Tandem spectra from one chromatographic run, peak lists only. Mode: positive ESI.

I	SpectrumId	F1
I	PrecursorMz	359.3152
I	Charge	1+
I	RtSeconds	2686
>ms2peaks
57.015, 7
71.044, 6
81.052, 3
83.080, 3
90.999, 4
95.103, 4
98.987, 100
100.058, 48
177.021, 7
225.117, 4
225.934, 3
269.138, 5
270.163, 14
341.343, 6

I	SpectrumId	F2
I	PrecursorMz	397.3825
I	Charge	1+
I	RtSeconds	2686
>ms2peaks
56.983, 14
81.081, 12
83.041, 12
85.093, 11
95.077, 18
102.022, 10
109.120, 13
121.061, 12
147.010, 23
161.106, 15
162.009, 10
354.667, 41
356.739, 90
370.728, 100

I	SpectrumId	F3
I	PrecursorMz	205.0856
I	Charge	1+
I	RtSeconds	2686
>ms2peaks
80.962, 24
114.991, 28
118.974, 41
121.069, 27
122.037, 67
132.986, 50
149.091, 56
149.934, 100
160.057, 57
162.138, 23
163.979, 24
165.051, 24
178.098, 27
188.189, 45

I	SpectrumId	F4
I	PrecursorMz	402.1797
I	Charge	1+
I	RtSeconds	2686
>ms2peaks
99.040, 100
99.987, 38
149.039, 8
221.038, 12
222.090, 18
225.118, 28
226.005, 37
239.185, 17
240.107, 23
295.077, 8
296.052, 31
299.880, 7
300.191, 10
314.100, 16

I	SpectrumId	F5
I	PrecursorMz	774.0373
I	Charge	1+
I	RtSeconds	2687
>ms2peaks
314.292, 100
382.906, 10
424.859, 31
439.810, 9
466.940, 28
481.930, 9
508.911, 54
512.874, 28
524.945, 13
540.917, 33
576.924, 26
590.123, 12
604.151, 17
714.033, 33

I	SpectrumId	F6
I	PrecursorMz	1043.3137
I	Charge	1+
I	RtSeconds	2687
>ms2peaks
356.787, 30
357.113, 22
357.841, 14
384.889, 59
400.216, 16
426.989, 50
441.748, 32
468.865, 67
511.098, 87
525.906, 36
528.281, 15
551.740, 13
553.001, 100
564.656, 14

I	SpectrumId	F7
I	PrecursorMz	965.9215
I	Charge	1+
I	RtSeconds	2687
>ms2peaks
86.098, 22
102.078, 100
103.062, 37
103.860, 8
105.106, 11
145.063, 9
299.101, 10
570.346, 8
605.279, 8
670.873, 13
747.479, 9
766.534, 15
782.624, 11
846.782, 14

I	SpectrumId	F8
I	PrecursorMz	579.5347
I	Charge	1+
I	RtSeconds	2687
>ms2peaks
69.013, 25
71.058, 93
72.023, 23
80.991, 59
83.053, 55
85.088, 57
95.061, 100
97.042, 47
109.145, 57
110.150, 22
111.118, 23
123.121, 35
124.065, 21
240.189, 34

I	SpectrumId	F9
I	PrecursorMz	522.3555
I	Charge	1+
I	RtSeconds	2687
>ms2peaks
83.079, 4
86.111, 7
87.987, 9
125.159, 4
184.004, 100
220.207, 5
284.846, 4
299.212, 4
355.204, 4
358.998, 9
419.070, 5
451.259, 8
504.461, 7
505.152, 4

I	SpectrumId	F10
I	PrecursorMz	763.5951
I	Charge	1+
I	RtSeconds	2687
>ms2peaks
184.001, 100
184.997, 27
186.033, 22
286.320, 6
507.164, 3

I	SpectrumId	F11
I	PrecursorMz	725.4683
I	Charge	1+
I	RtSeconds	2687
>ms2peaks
74.014, 17
101.982, 14
199.172, 12
216.093, 25
285.110, 19
402.144, 12
410.455, 12
533.793, 15
542.523, 100
574.552, 11
601.485, 12
666.431, 54
666.732, 27
725.476, 78

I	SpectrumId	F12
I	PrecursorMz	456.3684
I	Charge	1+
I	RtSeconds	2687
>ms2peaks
73.958, 39
88.020, 9
97.100, 5
102.096, 100
202.985, 5
214.880, 5
229.119, 6
231.155, 22
232.253, 12
307.162, 4
356.702, 21
400.659, 7
403.395, 7
414.206, 6

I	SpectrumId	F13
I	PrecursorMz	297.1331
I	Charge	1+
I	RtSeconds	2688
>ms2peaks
54.948, 14
56.952, 23
69.070, 15
71.035, 12
72.972, 29
81.084, 14
83.018, 11
91.099, 29
97.105, 13
225.041, 36
226.048, 13
227.022, 100
280.963, 16
282.863, 11

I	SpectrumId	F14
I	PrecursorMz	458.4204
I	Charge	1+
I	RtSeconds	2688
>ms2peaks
56.910, 10
88.056, 76
109.139, 13
127.054, 100
138.981, 10
152.935, 9
180.947, 25
194.230, 9
199.093, 14
203.149, 64
308.247, 48
357.289, 13
384.778, 10
387.253, 11

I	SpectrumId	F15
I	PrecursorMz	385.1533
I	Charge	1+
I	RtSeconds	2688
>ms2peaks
73.029, 16
74.065, 16
149.012, 37
221.145, 33
223.051, 43
224.996, 74
225.966, 19
227.068, 100
229.077, 18
238.803, 14
239.205, 16
241.072, 63
297.073, 14
300.977, 31

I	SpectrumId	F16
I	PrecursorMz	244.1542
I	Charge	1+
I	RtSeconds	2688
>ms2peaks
54.995, 91
69.053, 4
73.002, 24
83.024, 100
111.961, 5
132.912, 4
154.971, 5
157.973, 4
159.862, 11
163.074, 5
184.042, 6
188.055, 9
208.104, 5
215.910, 12

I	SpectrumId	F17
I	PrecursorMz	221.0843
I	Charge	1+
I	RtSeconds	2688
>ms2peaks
44.911, 4
56.927, 5
73.004, 21
74.981, 8
91.097, 20
93.015, 10
106.980, 3
109.085, 3
121.076, 4
149.041, 100
167.143, 3
177.065, 8
205.188, 3
208.970, 4

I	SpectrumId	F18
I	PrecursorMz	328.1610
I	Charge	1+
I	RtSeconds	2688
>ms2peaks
56.932, 6
91.009, 8
98.959, 13
111.111, 3
221.081, 79
225.060, 35
227.063, 6
234.026, 6
239.094, 100
252.127, 3
310.111, 4

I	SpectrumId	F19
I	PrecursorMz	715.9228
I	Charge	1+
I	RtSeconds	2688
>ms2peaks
384.786, 100
399.656, 22
400.742, 24
426.758, 86
441.705, 56
468.903, 70
483.847, 36
510.808, 80
514.786, 53
536.890, 21
542.950, 35
564.776, 36
578.936, 71
605.939, 36

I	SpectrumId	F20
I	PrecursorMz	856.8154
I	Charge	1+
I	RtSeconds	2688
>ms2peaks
86.070, 15
184.036, 34
355.389, 8
513.455, 8
552.468, 14
553.532, 45
554.578, 50
555.577, 16
580.469, 19
581.565, 46
582.550, 100
583.452, 37
583.779, 10
673.395, 9

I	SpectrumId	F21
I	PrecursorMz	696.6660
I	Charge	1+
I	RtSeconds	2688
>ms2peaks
80.944, 12
85.100, 21
95.073, 13
135.084, 11
397.390, 62
398.320, 100
428.858, 17
513.930, 26
514.351, 12
555.960, 64
556.333, 11
588.059, 22
633.784, 15
638.501, 12

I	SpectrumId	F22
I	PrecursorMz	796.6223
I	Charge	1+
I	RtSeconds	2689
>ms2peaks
184.062, 100
185.089, 13
524.400, 5
552.575, 5

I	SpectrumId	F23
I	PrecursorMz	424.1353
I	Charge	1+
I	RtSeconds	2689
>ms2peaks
58.998, 7
85.083, 7
88.968, 18
98.995, 100
102.064, 14
133.103, 18
238.995, 12
263.323, 8
353.414, 34
353.923, 29
380.000, 8
381.435, 12
381.778, 24
407.373, 8

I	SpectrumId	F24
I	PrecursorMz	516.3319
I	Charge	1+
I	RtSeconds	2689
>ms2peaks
85.047, 12
88.070, 14
89.123, 6
102.128, 100
119.062, 29
127.047, 3
133.119, 4
135.058, 3
327.132, 4
355.260, 17
414.999, 6

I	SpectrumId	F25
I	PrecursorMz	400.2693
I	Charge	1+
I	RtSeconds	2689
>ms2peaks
57.018, 48
88.095, 100
101.065, 22
102.104, 15
111.062, 19
165.129, 20
199.058, 15
199.890, 14
239.187, 22
249.211, 53
267.150, 57
276.953, 26
277.283, 43
295.042, 17

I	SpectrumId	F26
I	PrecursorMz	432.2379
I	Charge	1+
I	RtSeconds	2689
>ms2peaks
68.927, 6
73.029, 3
98.943, 6
119.095, 100
129.051, 4
135.172, 34
147.140, 4
281.235, 5
361.989, 7
414.214, 4
432.240, 12

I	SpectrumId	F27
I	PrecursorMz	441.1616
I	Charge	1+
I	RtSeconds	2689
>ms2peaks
81.063, 5
89.025, 4
99.007, 100
102.002, 6
158.900, 5
181.160, 7
315.190, 5
352.079, 38
356.815, 30
370.456, 6
370.857, 9
381.299, 14
385.114, 4
398.830, 8

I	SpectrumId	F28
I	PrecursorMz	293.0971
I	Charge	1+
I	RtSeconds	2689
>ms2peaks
56.983, 11
59.005, 11
71.006, 8
101.086, 100
109.000, 7
111.084, 6
123.028, 88
148.949, 19
163.187, 6
191.137, 8
197.125, 15
209.226, 7
232.813, 8
237.183, 7

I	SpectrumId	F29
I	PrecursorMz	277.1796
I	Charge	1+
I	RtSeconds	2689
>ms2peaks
55.015, 18
56.948, 60
58.060, 20
95.111, 20
122.928, 21
149.147, 19
159.010, 23
160.081, 31
179.940, 19
204.105, 25
205.222, 21
218.850, 25
222.127, 55
236.144, 100

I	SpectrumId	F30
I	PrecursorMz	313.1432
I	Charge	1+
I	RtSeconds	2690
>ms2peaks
54.958, 17
56.914, 34
69.059, 15
71.069, 28
81.031, 28
91.063, 49
92.112, 29
93.001, 22
97.066, 18
139.012, 97
149.040, 42
150.035, 19
185.110, 33
203.073, 100

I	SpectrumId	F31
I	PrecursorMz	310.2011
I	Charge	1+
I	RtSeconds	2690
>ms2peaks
56.942, 21
58.969, 51
59.985, 8
68.964, 24
86.945, 11
95.116, 10
97.074, 21
101.049, 100
123.012, 8
135.014, 12
149.068, 10
265.144, 14
292.211, 8
293.169, 15

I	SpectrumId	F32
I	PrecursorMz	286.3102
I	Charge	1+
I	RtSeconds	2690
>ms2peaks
54.993, 16
56.934, 100
69.098, 39
71.069, 42
83.082, 25
85.114, 47
95.104, 23
97.092, 22
125.168, 25
148.891, 17
153.076, 19
244.003, 16
251.217, 28
269.859, 24

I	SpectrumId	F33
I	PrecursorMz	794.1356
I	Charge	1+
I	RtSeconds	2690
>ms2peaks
86.029, 8
102.085, 33
125.129, 5
184.008, 100
185.191, 7
384.721, 4
427.954, 4
481.749, 4
511.712, 4
514.942, 4
526.036, 4
551.058, 10
675.303, 5
777.277, 4

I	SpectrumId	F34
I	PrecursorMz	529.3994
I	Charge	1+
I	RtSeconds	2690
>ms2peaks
85.038, 7
86.030, 8
88.072, 3
104.114, 71
184.114, 100
511.394, 26
511.780, 6

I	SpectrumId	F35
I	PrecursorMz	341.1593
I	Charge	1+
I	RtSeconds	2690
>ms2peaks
55.059, 10
56.889, 18
57.911, 3
71.081, 10
73.084, 100
81.026, 5
83.086, 8
97.136, 5
99.064, 54
109.095, 8
123.149, 4
299.154, 4
323.091, 7
325.031, 38

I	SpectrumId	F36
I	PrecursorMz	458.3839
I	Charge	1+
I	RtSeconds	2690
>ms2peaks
59.974, 9
74.103, 11
88.012, 50
102.123, 45
121.103, 15
127.046, 100
139.065, 9
153.005, 20
181.070, 38
199.127, 22
203.103, 66
308.310, 61
402.134, 10
440.078, 12

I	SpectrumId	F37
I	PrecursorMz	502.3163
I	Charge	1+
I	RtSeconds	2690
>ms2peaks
73.953, 7
88.074, 100
119.117, 11
121.071, 3
308.377, 7
359.143, 3
415.231, 7
484.233, 4
485.083, 4

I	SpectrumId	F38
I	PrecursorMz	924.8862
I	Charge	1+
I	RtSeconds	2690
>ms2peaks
81.889, 21
88.074, 100
89.123, 62
90.105, 37
95.057, 35
123.148, 41
534.339, 28
571.141, 27
577.712, 65
579.496, 20
603.611, 65
625.560, 38
627.514, 76
651.594, 49

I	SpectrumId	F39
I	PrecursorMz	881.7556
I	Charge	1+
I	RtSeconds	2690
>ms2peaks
83.093, 13
96.040, 10
97.107, 12
577.596, 19
578.583, 43
579.599, 98
580.550, 100
581.674, 82
582.596, 65
605.538, 9
606.610, 30
607.600, 59
608.605, 65
625.551, 9

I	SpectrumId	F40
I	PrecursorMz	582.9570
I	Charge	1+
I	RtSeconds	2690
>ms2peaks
354.880, 20
370.887, 5
383.016, 40
398.104, 11
398.687, 6
424.834, 100
439.711, 10
440.325, 5
466.901, 70
481.678, 5
508.920, 36
509.378, 6
523.910, 4
550.937, 20

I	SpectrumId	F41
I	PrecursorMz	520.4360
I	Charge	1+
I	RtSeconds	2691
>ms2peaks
74.004, 8
86.043, 5
88.098, 7
102.029, 100
104.094, 24
149.042, 10
159.017, 4
184.083, 46
264.011, 4
282.237, 4
299.903, 5
383.386, 6
502.257, 10

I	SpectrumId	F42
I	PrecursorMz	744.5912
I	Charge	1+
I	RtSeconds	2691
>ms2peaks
74.058, 5
184.127, 100
286.279, 22
472.835, 4
499.956, 3
514.859, 6
541.786, 5
589.680, 3
605.690, 12
622.514, 4
623.954, 7
728.896, 3

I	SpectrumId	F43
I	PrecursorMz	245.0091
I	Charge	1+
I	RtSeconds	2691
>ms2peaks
54.968, 69
55.916, 37
69.059, 28
83.114, 81
84.078, 55
95.081, 29
99.037, 100
111.077, 30
118.843, 27
145.027, 51
160.998, 69
162.877, 57
217.007, 53
227.186, 28

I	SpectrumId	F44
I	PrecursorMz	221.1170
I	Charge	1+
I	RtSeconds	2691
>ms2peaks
57.020, 5
72.926, 93
73.956, 46
87.005, 12
87.988, 5
91.094, 100
92.092, 45
95.001, 5
138.070, 6
162.067, 9
166.024, 12
179.991, 8
194.128, 6
207.926, 5

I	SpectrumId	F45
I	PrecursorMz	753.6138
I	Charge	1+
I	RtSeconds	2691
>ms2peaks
86.055, 3
184.056, 100
185.069, 28
186.116, 13
570.505, 8

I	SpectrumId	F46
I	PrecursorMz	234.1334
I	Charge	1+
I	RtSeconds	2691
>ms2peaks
54.903, 4
56.977, 100
80.992, 4
95.062, 5
101.074, 7
109.068, 4
122.993, 9
135.112, 3
146.969, 3
161.173, 3
179.113, 90
191.152, 4
193.015, 4
217.094, 9

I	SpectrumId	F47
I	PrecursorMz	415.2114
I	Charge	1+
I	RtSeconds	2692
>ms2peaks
71.001, 5
74.057, 7
85.070, 5
91.992, 3
99.113, 6
111.066, 5
119.055, 100
120.038, 63
128.979, 8
133.051, 3
202.086, 8
255.102, 3
344.906, 4
345.944, 16

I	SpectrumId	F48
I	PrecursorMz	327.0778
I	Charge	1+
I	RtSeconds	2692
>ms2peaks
56.989, 9
68.990, 4
73.026, 6
91.050, 7
98.977, 17
154.055, 6
175.003, 4
221.076, 63
225.031, 32
226.906, 6
229.123, 5
239.040, 100
250.927, 5
310.009, 5

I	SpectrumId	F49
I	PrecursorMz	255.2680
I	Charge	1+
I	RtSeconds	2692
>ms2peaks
54.978, 33
56.935, 100
69.022, 73
71.069, 26
84.969, 21
97.105, 46
99.069, 24
111.096, 27
121.121, 25
125.065, 23
141.900, 23
185.081, 22
195.126, 28
198.956, 35

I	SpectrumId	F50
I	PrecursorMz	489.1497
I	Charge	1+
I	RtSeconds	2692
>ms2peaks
73.046, 14
74.101, 25
91.109, 20
102.052, 16
105.026, 100
119.127, 31
122.989, 54
376.900, 18
377.244, 19
400.812, 34
411.181, 61
416.033, 14
418.945, 41
471.212, 16

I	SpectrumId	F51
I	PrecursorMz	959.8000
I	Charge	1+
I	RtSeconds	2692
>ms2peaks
85.069, 20
100.093, 26
285.302, 23
298.748, 16
299.259, 16
310.230, 15
537.344, 14
574.817, 15
605.456, 20
712.646, 18
779.002, 17
847.696, 26
857.764, 100
959.811, 46

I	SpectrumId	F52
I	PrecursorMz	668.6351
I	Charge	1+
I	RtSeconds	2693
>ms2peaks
109.092, 9
135.109, 8
147.154, 15
149.078, 7
161.127, 13
162.048, 5
175.117, 5
233.283, 6
243.287, 6
247.257, 5
259.023, 5
369.390, 57
370.397, 100
371.435, 7

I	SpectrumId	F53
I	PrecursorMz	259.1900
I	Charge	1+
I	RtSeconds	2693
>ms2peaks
57.015, 38
69.025, 34
101.053, 68
105.053, 35
109.090, 35
111.013, 55
119.051, 38
123.119, 100
128.977, 39
133.105, 48
147.090, 61
161.046, 38
175.062, 57
217.084, 46

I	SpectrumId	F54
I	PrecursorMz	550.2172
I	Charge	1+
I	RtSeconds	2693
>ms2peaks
222.012, 3
223.031, 4
224.994, 3
239.002, 5
240.018, 5
241.155, 5
241.921, 3
296.921, 3
356.806, 28
383.703, 5
384.732, 100
426.721, 66
468.854, 40
510.965, 19

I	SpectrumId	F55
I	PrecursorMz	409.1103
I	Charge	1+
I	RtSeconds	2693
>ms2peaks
56.982, 11
68.954, 11
71.080, 8
83.115, 13
85.089, 9
135.098, 9
167.106, 12
229.000, 100
231.209, 9
271.042, 96
280.230, 8
349.198, 14
352.804, 13
391.187, 8

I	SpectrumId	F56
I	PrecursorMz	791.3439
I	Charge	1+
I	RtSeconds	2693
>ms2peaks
102.030, 4
184.070, 46
314.272, 52
314.890, 4
315.275, 100
774.515, 3
775.307, 28

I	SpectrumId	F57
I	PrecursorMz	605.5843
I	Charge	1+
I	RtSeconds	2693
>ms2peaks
66.994, 31
69.045, 49
71.098, 46
81.034, 75
83.070, 57
95.095, 100
97.091, 56
109.139, 64
111.073, 30
121.111, 37
123.110, 35
135.175, 28
265.270, 51
267.294, 26

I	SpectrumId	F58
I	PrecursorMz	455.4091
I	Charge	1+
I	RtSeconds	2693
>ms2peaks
57.059, 19
68.928, 11
70.989, 14
81.036, 12
108.949, 14
143.020, 20
149.159, 22
158.978, 14
184.212, 13
213.149, 16
231.181, 100
357.957, 21
382.956, 13
385.669, 23

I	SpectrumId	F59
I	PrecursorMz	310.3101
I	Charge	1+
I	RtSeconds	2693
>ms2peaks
56.979, 26
59.035, 48
60.072, 12
70.992, 10
83.069, 21
95.003, 11
97.114, 20
101.070, 100
107.128, 12
111.067, 18
122.941, 16
135.099, 9
149.014, 21
265.010, 11

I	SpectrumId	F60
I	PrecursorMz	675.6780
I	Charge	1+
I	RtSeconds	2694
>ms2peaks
95.027, 7
109.062, 6
147.142, 12
161.058, 10
184.054, 12
355.724, 10
369.372, 100
383.801, 23
398.669, 9
425.857, 22
467.954, 22
509.923, 23
525.004, 15
551.963, 33

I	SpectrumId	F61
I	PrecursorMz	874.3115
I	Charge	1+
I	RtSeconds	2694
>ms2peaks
95.093, 10
109.008, 5
123.099, 9
146.830, 5
239.117, 6
314.231, 100
524.010, 4
575.486, 48
575.895, 12
577.443, 55
577.990, 5
601.553, 55
603.730, 7
708.381, 6

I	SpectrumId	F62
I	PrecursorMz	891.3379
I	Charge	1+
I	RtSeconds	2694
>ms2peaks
314.158, 100
474.826, 33
510.825, 25
579.148, 29
592.636, 28
604.593, 32
618.570, 25
619.597, 37
626.982, 25
780.810, 26
797.669, 28
806.725, 67
874.248, 37
891.343, 49

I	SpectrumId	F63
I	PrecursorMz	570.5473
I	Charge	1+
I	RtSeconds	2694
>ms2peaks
67.037, 4
69.035, 5
71.073, 5
81.028, 9
83.105, 4
85.060, 8
89.040, 4
95.066, 12
97.097, 5
109.131, 7
121.087, 5
135.096, 5
225.263, 9
570.541, 100

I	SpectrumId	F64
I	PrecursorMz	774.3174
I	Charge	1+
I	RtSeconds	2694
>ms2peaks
184.114, 24
314.329, 22
315.313, 100
316.348, 96
356.691, 23
426.727, 36
469.002, 43
510.961, 94
514.996, 23
543.013, 52
578.966, 31
593.602, 22
606.044, 34
715.940, 51

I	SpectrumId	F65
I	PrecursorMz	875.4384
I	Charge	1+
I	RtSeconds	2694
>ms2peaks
83.027, 10
95.037, 24
102.054, 12
109.081, 16
314.316, 29
315.280, 28
575.400, 28
575.774, 14
576.673, 80
577.528, 41
578.606, 100
601.581, 28
602.505, 68
603.315, 10

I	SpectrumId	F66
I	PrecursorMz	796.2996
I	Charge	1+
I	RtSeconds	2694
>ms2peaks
102.118, 21
184.072, 100
523.600, 4
553.021, 4
584.908, 5
737.588, 3

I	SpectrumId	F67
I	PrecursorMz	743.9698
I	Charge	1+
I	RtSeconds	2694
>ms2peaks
356.749, 17
384.689, 20
400.782, 13
412.716, 48
427.715, 27
454.779, 53
469.520, 18
469.878, 22
496.906, 89
511.860, 100
526.213, 14
537.988, 17
538.976, 84
620.846, 85

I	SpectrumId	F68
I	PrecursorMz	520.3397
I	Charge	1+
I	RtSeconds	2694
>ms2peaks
74.013, 8
84.924, 10
86.100, 8
104.144, 73
159.078, 7
183.025, 5
184.034, 100
299.136, 11
300.031, 23
346.056, 5
383.177, 9
416.016, 6
502.237, 10
502.686, 8

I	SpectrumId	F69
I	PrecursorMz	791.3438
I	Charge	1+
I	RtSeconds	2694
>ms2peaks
88.068, 9
94.983, 10
142.073, 14
184.026, 100
185.087, 15
314.270, 15
315.349, 40
521.430, 13
522.143, 9
551.828, 8
594.770, 9
610.576, 11
614.616, 11
776.542, 16

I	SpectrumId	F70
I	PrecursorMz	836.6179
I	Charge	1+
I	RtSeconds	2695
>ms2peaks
86.055, 7
95.100, 6
184.029, 100
185.117, 15
538.500, 5
654.763, 16
778.605, 16
779.039, 6

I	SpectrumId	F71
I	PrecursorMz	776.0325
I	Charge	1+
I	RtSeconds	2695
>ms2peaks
356.782, 27
384.705, 54
426.877, 61
441.830, 31
468.933, 54
483.814, 33
510.896, 100
511.439, 19
514.907, 56
542.921, 61
578.949, 58
591.896, 25
606.029, 46
715.930, 51

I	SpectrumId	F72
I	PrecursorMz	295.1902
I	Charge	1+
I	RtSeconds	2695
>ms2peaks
57.012, 10
73.011, 21
91.071, 23
221.094, 4
225.025, 100
226.985, 15

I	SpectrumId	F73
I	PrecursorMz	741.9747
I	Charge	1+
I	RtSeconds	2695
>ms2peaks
184.021, 29
382.752, 14
411.075, 26
425.727, 19
452.690, 16
468.664, 15
481.652, 20
495.029, 38
509.521, 14
509.947, 54
536.891, 100
537.251, 18
618.926, 93
741.979, 63

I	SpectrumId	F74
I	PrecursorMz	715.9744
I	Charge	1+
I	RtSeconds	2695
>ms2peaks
356.890, 29
384.827, 100
426.777, 79
441.816, 35
468.868, 81
483.852, 32
510.906, 100
514.801, 44
542.857, 59
563.950, 19
564.884, 21
578.983, 63
591.966, 24
605.987, 49

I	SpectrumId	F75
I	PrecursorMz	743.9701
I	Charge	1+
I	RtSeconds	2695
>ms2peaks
184.070, 100
413.735, 47
428.703, 34
455.671, 65
469.670, 38
470.787, 43
497.894, 49
512.897, 59
526.894, 32
538.810, 32
539.934, 87
579.937, 33
620.834, 24
621.936, 87

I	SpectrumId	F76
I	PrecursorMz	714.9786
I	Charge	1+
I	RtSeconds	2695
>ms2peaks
355.751, 40
382.738, 18
383.985, 26
425.776, 100
440.814, 50
467.797, 72
482.842, 27
509.923, 99
510.739, 17
513.817, 36
541.789, 17
577.879, 83
590.871, 19
604.954, 50

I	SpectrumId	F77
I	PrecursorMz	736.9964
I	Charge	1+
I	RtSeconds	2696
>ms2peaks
88.113, 53
426.824, 100
468.756, 29
469.785, 28
483.843, 44
510.752, 63
511.102, 37
514.940, 27
537.927, 34
552.991, 55
619.715, 51
620.020, 28
658.605, 38
658.955, 49

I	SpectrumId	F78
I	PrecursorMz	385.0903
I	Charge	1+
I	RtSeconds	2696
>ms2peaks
72.998, 15
91.032, 11
99.113, 11
149.113, 16
167.010, 12
221.082, 35
224.997, 79
227.012, 12
239.078, 39
281.069, 4
295.066, 12
299.093, 24
313.052, 5
356.821, 100

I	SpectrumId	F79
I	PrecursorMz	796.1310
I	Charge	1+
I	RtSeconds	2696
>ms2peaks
86.076, 5
102.086, 100
147.143, 5
184.029, 86
185.211, 5
407.346, 6
468.801, 7
510.974, 15
526.867, 7
553.032, 12
585.023, 8
625.847, 6
652.889, 8
784.147, 6

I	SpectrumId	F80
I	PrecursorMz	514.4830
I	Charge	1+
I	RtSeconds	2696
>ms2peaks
74.057, 27
102.114, 27
202.015, 42
357.921, 55
371.696, 37
372.098, 31
384.206, 24
385.673, 43
399.339, 19
399.767, 100
400.678, 23
403.360, 24
428.065, 52
462.486, 17

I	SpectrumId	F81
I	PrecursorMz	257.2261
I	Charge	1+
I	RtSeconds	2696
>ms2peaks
56.985, 100
69.009, 40
71.063, 37
81.018, 30
83.028, 31
95.076, 65
109.054, 35
121.071, 29
123.107, 35
147.071, 37
160.994, 28
175.172, 35
183.107, 36
187.098, 28

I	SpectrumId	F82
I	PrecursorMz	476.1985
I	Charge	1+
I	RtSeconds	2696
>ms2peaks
88.092, 62
123.101, 32
142.057, 100
148.992, 42
202.123, 36
226.013, 59
227.050, 72
239.107, 41
240.850, 49
241.196, 46
297.962, 40
300.095, 37
301.955, 44
372.050, 77

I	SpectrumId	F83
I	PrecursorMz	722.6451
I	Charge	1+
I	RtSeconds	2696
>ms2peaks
74.030, 100
81.076, 4
109.039, 4
146.865, 19
183.938, 10
185.027, 4
196.895, 4
291.177, 4
382.975, 5
495.088, 5
551.384, 8
576.536, 6
598.469, 14
687.529, 8

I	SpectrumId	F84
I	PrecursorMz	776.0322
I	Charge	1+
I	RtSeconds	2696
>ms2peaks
386.698, 51
427.955, 37
428.819, 47
470.979, 63
513.084, 100
516.854, 33
527.841, 25
539.795, 25
544.721, 29
545.035, 30
566.111, 47
581.082, 43
608.092, 30
717.883, 71

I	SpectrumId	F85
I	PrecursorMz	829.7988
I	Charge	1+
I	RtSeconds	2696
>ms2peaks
123.143, 5
184.055, 16
225.269, 7
272.117, 3
299.029, 4
523.460, 41
570.584, 100
571.108, 7
646.460, 6

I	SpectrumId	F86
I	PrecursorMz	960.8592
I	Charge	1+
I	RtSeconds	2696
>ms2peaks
80.881, 17
85.114, 17
88.115, 31
100.045, 100
284.691, 20
603.552, 28
605.559, 53
607.486, 24
624.569, 18
691.417, 22
768.191, 33
789.605, 24
942.278, 16
943.736, 22

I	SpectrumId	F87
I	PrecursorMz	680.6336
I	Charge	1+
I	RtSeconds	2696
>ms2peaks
312.277, 61
369.313, 13
388.810, 8
404.745, 8
430.905, 15
436.337, 8
472.842, 15
495.321, 50
514.872, 10
551.373, 100
556.957, 19
607.423, 61
662.673, 23
663.561, 52

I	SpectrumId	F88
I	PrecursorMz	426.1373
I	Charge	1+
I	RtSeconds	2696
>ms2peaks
88.121, 5
100.973, 10
102.134, 6
228.987, 20
270.930, 16
349.131, 10
355.803, 100
370.097, 4
383.710, 20
397.658, 4
417.256, 3

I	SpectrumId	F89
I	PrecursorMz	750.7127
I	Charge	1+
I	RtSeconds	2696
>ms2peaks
83.035, 41
95.054, 24
100.031, 57
359.351, 38
361.349, 100
385.100, 33
390.270, 63
481.963, 25
496.719, 20
550.972, 26
626.679, 95
663.447, 30
697.861, 25
732.604, 24

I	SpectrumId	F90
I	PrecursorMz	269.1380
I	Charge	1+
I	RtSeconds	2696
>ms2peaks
55.957, 20
58.070, 10
68.974, 10
71.043, 30
80.987, 12
83.116, 14
99.048, 100
100.065, 39
110.021, 11
123.038, 11
153.895, 12
186.133, 10
214.155, 14
228.098, 16

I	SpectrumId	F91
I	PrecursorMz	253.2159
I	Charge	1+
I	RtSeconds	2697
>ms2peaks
56.961, 63
68.949, 33
80.997, 29
94.988, 46
97.119, 28
98.994, 100
109.133, 39
123.078, 40
141.045, 78
179.016, 26
197.100, 92
225.272, 27
228.969, 33
235.125, 30

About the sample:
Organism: Homo sapiens
Mass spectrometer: Orbitrap Eclipse
Sample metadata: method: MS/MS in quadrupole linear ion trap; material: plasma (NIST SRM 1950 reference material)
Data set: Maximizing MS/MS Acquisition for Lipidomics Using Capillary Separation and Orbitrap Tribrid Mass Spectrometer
